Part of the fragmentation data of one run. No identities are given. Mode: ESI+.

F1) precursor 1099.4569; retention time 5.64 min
m/e | relative abundance
----- | -----
111.0444 | 80
127.0772 | 25
129.0562 | 23
155.0702 | 455
173.0809 | 152
199.0993 | 23
217.1068 | 176
219.0762 | 166
261.1335 | 45
281.1182 | 21
389.1805 | 48
433.2050 | 50
605.2934 | 30
1099.4568 | 999

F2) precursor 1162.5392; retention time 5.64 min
m/e | relative abundance
----- | -----
83.0497 | 58
111.0443 | 156
129.0547 | 47
155.0702 | 999
156.0735 | 81
173.0808 | 290
217.1069 | 360
219.0762 | 385
261.1332 | 79
281.1128 | 48
389.1802 | 71
433.2067 | 149
435.1752 | 47
649.3064 | 78

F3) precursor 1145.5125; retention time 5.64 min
m/e | relative abundance
----- | -----
83.0497 | 65
111.0443 | 161
127.0755 | 41
129.0547 | 53
155.0702 | 999
156.0735 | 83
173.0808 | 274
217.1069 | 316
219.0762 | 332
261.1330 | 67
325.1390 | 39
389.1799 | 63
433.2064 | 129
649.3057 | 55

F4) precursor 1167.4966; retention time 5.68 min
m/e | relative abundance
----- | -----
155.0723 | 66
217.1105 | 15
377.0944 | 16
783.3182 | 13
906.4189 | 15
1124.5366 | 17
1167.4929 | 999

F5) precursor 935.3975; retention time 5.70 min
m/e | relative abundance
----- | -----
89.0606 | 8
103.0763 | 12
111.0453 | 7
149.0724 | 6
155.0701 | 90
156.0753 | 7
173.0831 | 24
193.1010 | 6
217.1100 | 23
286.3165 | 7
743.3574 | 7
891.4284 | 21
892.4279 | 17
935.3984 | 999

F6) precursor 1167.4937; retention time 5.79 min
m/e | relative abundance
----- | -----
155.0723 | 30
156.0746 | 6
217.1101 | 9
689.3134 | 9
993.4692 | 7
1123.5007 | 20
1124.5394 | 10
1167.4932 | 999

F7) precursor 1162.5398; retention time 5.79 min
m/e | relative abundance
----- | -----
83.0496 | 59
111.0443 | 160
155.0701 | 999
156.0734 | 83
173.0807 | 285
217.1068 | 351
219.0761 | 375
261.1328 | 80
281.1127 | 56
325.1389 | 63
389.1800 | 66
433.2064 | 154
435.1743 | 55
649.3056 | 81

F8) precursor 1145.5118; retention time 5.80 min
m/e | relative abundance
----- | -----
83.0497 | 58
111.0443 | 172
129.0546 | 49
155.0701 | 999
156.0734 | 81
173.0808 | 271
217.1069 | 339
219.0762 | 353
261.1329 | 74
281.1128 | 50
325.1387 | 58
389.1800 | 58
433.2064 | 140
649.3057 | 57

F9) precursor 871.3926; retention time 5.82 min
m/e | relative abundance
----- | -----
155.0702 | 12
871.3926 | 999

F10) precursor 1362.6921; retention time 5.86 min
m/e | relative abundance
----- | -----
83.0497 | 69
89.0602 | 82
111.0443 | 155
127.0754 | 45
129.0547 | 52
137.0596 | 53
155.0702 | 999
156.0735 | 70
173.0808 | 306
199.0963 | 55
217.1069 | 254
261.1330 | 74
389.1803 | 60
433.2065 | 71

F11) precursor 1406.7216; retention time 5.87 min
m/e | relative abundance
----- | -----
83.0497 | 62
89.0602 | 95
111.0443 | 154
129.0547 | 47
133.0860 | 45
137.0597 | 59
155.0702 | 999
156.0735 | 63
173.0808 | 313
199.0965 | 59
217.1069 | 259
261.1331 | 83
389.1807 | 66
433.2063 | 68

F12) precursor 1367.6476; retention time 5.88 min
m/e | relative abundance
----- | -----
155.0700 | 175
156.0743 | 54
166.0942 | 15
173.0810 | 51
217.1083 | 38
218.7741 | 15
236.1440 | 17
346.0123 | 18
455.9231 | 18
770.9692 | 19
837.6152 | 21
881.2963 | 24
935.4473 | 22
1367.6460 | 999

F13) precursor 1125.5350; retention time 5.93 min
m/e | relative abundance
----- | -----
83.0497 | 61
111.0443 | 145
127.0754 | 41
129.0547 | 50
137.0597 | 22
155.0702 | 999
156.0735 | 80
173.0808 | 239
199.0963 | 30
217.1069 | 232
261.1330 | 59
389.1803 | 54
433.2068 | 67
649.3058 | 25

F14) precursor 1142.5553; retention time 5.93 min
m/e | relative abundance
----- | -----
83.0497 | 57
111.0443 | 143
127.0755 | 39
129.0547 | 48
155.0702 | 999
156.0735 | 83
173.0808 | 252
199.0963 | 39
217.1069 | 244
261.1331 | 57
389.1805 | 54
433.2066 | 75
1125.5321 | 48
1126.5349 | 36

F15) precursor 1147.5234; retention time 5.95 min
m/e | relative abundance
----- | -----
83.0501 | 11
111.0457 | 36
155.0702 | 235
156.0756 | 43
173.0809 | 76
217.1107 | 79
218.1133 | 11
219.0793 | 42
220.0816 | 16
261.1366 | 14
433.2133 | 14
434.2142 | 12
913.4123 | 9
1147.5126 | 999

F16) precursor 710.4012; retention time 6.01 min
m/e | relative abundance
----- | -----
89.0602 | 98
103.0757 | 999
104.0803 | 55
111.0444 | 93
133.0859 | 61
147.0471 | 110
147.1015 | 280
155.0702 | 371
173.0807 | 137
195.0503 | 142
208.1018 | 57
217.1070 | 118
225.0426 | 73
237.0832 | 68

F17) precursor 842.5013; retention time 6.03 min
m/e | relative abundance
----- | -----
89.0602 | 424
103.0757 | 799
123.0806 | 119
133.0859 | 357
147.1014 | 317
155.0701 | 262
173.0808 | 86
177.1120 | 105
217.1068 | 67
219.0762 | 244
397.2117 | 999
398.2148 | 267
441.2386 | 74
473.2954 | 131

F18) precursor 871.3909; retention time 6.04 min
m/e | relative abundance
----- | -----
83.0497 | 35
89.0601 | 52
103.0757 | 143
111.0443 | 110
127.0768 | 33
155.0702 | 442
156.0758 | 38
173.0808 | 163
217.1067 | 107
219.0794 | 30
389.1864 | 31
397.2127 | 35
433.2071 | 54
871.3923 | 999

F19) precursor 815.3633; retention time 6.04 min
m/e | relative abundance
----- | -----
83.0498 | 34
89.0602 | 55
103.0757 | 229
111.0444 | 98
129.0549 | 42
147.1034 | 46
149.0711 | 36
155.0701 | 355
156.0738 | 33
173.0807 | 148
217.1071 | 111
268.9780 | 42
282.9934 | 35
815.3652 | 999

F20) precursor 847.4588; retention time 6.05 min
m/e | relative abundance
----- | -----
83.0497 | 82
89.0601 | 81
103.0757 | 263
111.0443 | 210
129.0547 | 75
155.0702 | 972
173.0808 | 387
217.1069 | 302
389.1795 | 94
433.2061 | 92
495.2763 | 170
669.3193 | 144
670.3246 | 63
847.4549 | 999

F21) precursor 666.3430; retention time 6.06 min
m/e | relative abundance
----- | -----
83.0497 | 52
89.0602 | 59
103.0757 | 606
111.0443 | 156
147.0471 | 75
147.1014 | 150
155.0702 | 999
156.0735 | 93
173.0807 | 272
217.1068 | 336
237.0789 | 66
389.1801 | 51
649.3058 | 419
650.3090 | 175

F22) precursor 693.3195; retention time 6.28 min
m/e | relative abundance
----- | -----
83.0497 | 71
89.0602 | 109
103.0757 | 396
111.0443 | 193
129.0546 | 73
133.0859 | 58
147.1014 | 86
155.0701 | 999
156.0734 | 93
173.0808 | 276
208.1016 | 64
217.1069 | 239
261.1332 | 78
389.1803 | 51

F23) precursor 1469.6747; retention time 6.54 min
m/e | relative abundance
----- | -----
83.0496 | 73
101.0601 | 23
111.0443 | 162
127.0754 | 45
129.0547 | 53
155.0701 | 999
156.0734 | 66
173.0807 | 248
199.0965 | 36
217.1068 | 245
389.1800 | 69
433.2066 | 65
605.2809 | 24
649.3053 | 25

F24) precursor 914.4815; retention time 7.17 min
m/e | relative abundance
----- | -----
89.0602 | 75
103.0757 | 869
147.0471 | 61
147.1015 | 184
155.0702 | 164
283.0302 | 197
284.0306 | 57
285.0092 | 201
297.0458 | 999
298.0464 | 268
299.0435 | 85
301.0405 | 65
303.0185 | 47
341.0720 | 55

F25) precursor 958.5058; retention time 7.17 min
m/e | relative abundance
----- | -----
89.0602 | 118
103.0757 | 752
133.0682 | 54
133.0858 | 67
147.1015 | 182
155.0701 | 95
283.0302 | 222
284.0300 | 60
285.0091 | 263
286.0099 | 64
297.0457 | 999
298.0461 | 259
299.0432 | 76
309.0455 | 70

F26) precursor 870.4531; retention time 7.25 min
m/e | relative abundance
----- | -----
89.0602 | 86
103.0757 | 740
133.0859 | 53
147.1015 | 163
155.0702 | 72
283.0300 | 190
284.0302 | 50
285.0093 | 183
286.0096 | 49
297.0457 | 999
298.0462 | 273
299.0429 | 76
301.0406 | 62
341.0724 | 44

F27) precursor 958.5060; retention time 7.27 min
m/e | relative abundance
----- | -----
89.0602 | 87
103.0757 | 983
111.0443 | 65
147.1015 | 224
155.0701 | 260
173.0806 | 69
283.0300 | 206
285.0087 | 231
286.0101 | 65
297.0457 | 999
298.0461 | 262
299.0427 | 71
301.0403 | 70
341.0721 | 73

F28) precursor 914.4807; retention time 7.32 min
m/e | relative abundance
----- | -----
89.0602 | 78
103.0757 | 906
147.0471 | 56
147.1015 | 183
155.0702 | 70
283.0300 | 189
285.0091 | 214
286.0098 | 58
297.0457 | 999
298.0462 | 271
299.0428 | 72
301.0406 | 68
303.0187 | 47
341.0718 | 53

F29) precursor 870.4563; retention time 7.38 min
m/e | relative abundance
----- | -----
89.0602 | 87
103.0757 | 896
111.0444 | 78
147.1015 | 220
155.0702 | 337
173.0808 | 86
217.1068 | 83
283.0301 | 205
285.0092 | 203
297.0457 | 999
298.0463 | 290
299.0432 | 75
301.0406 | 65
341.0718 | 56

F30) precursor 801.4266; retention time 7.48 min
m/e | relative abundance
----- | -----
95.0163 | 5
103.0756 | 87
104.0803 | 6
133.0876 | 8
147.0470 | 7
147.1015 | 17
155.0701 | 11
281.2470 | 7
801.4264 | 999

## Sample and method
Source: Homo sapiens
Acquired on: Q Exactive
Preparation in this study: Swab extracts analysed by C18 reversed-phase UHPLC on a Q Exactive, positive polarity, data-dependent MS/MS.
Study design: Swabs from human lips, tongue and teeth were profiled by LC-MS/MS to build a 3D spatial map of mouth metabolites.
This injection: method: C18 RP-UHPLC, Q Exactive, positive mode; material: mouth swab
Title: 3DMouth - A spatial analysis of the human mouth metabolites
